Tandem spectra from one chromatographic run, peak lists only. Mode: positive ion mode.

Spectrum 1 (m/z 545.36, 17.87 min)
128.95 7
145.07 6
162.94 6
241.26 6
243.07 6
249.17 6
255.22 5
269.18 7
293.25 6
314.28 5
324.90 5
356.40 6
377.77 5
381.28 5
408.38 5
448.14 5
457.21 6
470.70 5
505.29 6
531.49 5
538.71 6
543.12 10
543.35 5
543.42 5
543.69 5
545.10 5
545.36 100
545.42 15

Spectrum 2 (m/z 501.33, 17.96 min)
129.99 7
152.44 6
180.08 7
181.03 7
193.08 7
196.53 6
200.14 7
216.93 6
217.10 5
223.53 5
226.95 14
227.95 6
244.94 6
253.87 5
318.86 5
362.92 6
395.23 6
397.55 7
435.18 5
439.36 5
456.84 6
466.91 6
467.77 7
498.31 7
499.35 10
501.34 100
501.42 6
501.48 6

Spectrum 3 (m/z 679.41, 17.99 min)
51.72 3
100.11 3
109.90 3
136.06 8
146.12 2
184.09 3
226.94 2
275.17 3
293.98 3
346.80 3
362.94 2
367.23 3
371.16 2
376.90 3
460.40 3
466.10 3
479.60 3
522.46 3
535.11 3
535.28 3
566.72 3
576.93 3
628.54 2
636.27 2
657.77 2
676.52 2
677.45 8
679.42 100

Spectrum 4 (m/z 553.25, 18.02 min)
74.87 7
114.10 8
121.10 8
131.09 8
132.98 7
133.10 14
135.12 7
137.10 7
187.16 8
193.16 8
206.16 7
210.14 8
211.17 7
219.16 7
277.18 7
283.20 7
299.19 51
300.20 13
419.18 7
420.17 7
421.23 8
455.31 8
497.47 9
540.64 7
550.41 7
551.43 8
553.25 100
553.38 13

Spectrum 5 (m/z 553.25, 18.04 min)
85.34 6
128.95 8
130.08 7
131.08 10
133.10 7
145.11 7
184.89 8
198.14 6
199.15 12
201.16 11
204.55 7
212.02 7
222.32 7
236.14 6
243.11 7
265.95 8
299.20 33
347.15 6
375.31 7
400.68 6
436.07 6
450.34 7
455.33 7
495.37 6
539.31 8
551.35 8
551.41 7
553.25 100

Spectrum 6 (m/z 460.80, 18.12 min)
188.60 17
221.17 21
227.95 12
237.98 15
255.94 14
266.14 19
270.88 13
304.24 18
304.27 13
322.18 14
342.08 14
363.81 20
382.94 13
393.21 25
394.22 14
409.38 15
446.68 14
450.31 16
457.32 11
458.13 12
458.32 28
460.80 100

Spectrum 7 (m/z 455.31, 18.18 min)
60.01 9
104.21 8
121.10 8
122.43 7
173.08 7
236.99 6
243.06 8
301.00 7
323.96 8
325.23 7
343.31 9
345.17 6
347.06 8
387.18 7
387.26 8
391.28 7
401.43 7
413.16 11
417.38 11
419.40 7
420.27 9
453.21 8
453.27 12
453.31 8
453.34 28
455.24 7
455.31 100
455.44 10

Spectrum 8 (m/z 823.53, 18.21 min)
150.44 7
154.53 8
158.95 8
216.93 8
226.95 13
267.12 8
294.93 9
315.54 10
341.18 7
371.16 10
379.32 8
383.25 8
397.18 8
445.51 7
449.80 8
469.80 7
519.34 8
624.90 7
651.03 8
685.42 8
716.56 8
720.30 7
771.79 8
786.95 7
820.56 13
820.79 8
821.69 7
823.54 100

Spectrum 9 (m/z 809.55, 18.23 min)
133.07 9
148.90 9
150.13 8
165.00 9
170.56 10
226.95 30
246.83 10
265.96 14
294.94 9
314.34 10
325.21 10
353.31 11
357.24 8
360.33 8
362.91 9
368.89 10
391.11 8
415.13 10
518.25 11
528.88 9
640.43 9
676.87 9
699.07 9
714.30 8
791.73 8
806.58 12
807.66 8
809.56 100

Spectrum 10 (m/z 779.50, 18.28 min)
132.69 11
135.08 8
135.82 7
184.06 21
185.09 10
254.63 9
265.95 7
270.97 7
281.11 10
283.26 7
303.10 8
391.08 7
410.32 7
436.79 8
455.21 7
459.14 7
512.33 9
531.42 7
560.82 9
568.42 8
708.95 9
727.02 8
775.50 7
776.50 14
776.67 7
777.55 12
779.51 100
779.81 8

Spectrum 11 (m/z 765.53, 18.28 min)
163.15 8
203.08 13
226.95 10
236.15 9
253.19 9
265.97 11
287.19 11
315.00 8
325.22 8
453.03 8
455.27 8
482.37 9
492.92 8
502.41 13
502.42 8
503.43 11
550.74 8
566.89 9
572.48 9
623.49 8
628.12 8
634.89 8
701.27 9
702.51 8
702.85 8
763.56 8
765.54 100
765.63 18

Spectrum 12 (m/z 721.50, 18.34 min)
54.13 6
204.07 7
287.20 7
298.96 6
309.28 7
347.30 6
352.72 7
352.90 7
364.93 7
378.30 8
378.32 7
380.26 8
430.93 7
437.18 6
441.29 6
442.31 7
447.90 7
453.87 6
531.29 6
559.48 8
658.62 6
686.45 6
686.92 7
686.97 7
696.37 7
699.27 6
719.51 6
721.51 100

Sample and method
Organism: Peltigera hymenina (lichen)
Instrument: maXis
Preparation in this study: Lichen surface scraped with a needle, extracted with organic solvent (50:50 acetonitrile/water), analysed by UHPLC on a C18 column with Maxis Q-TOF, positive ESI, data-dependent MS/MS.
Material: lichen surface scrape
Method: UHPLC C18, Maxis Q-TOF, positive ESI
Extract: 50:50 acetonitrile/water
Project: Peltigera sp Lichen Average Surface Scrape
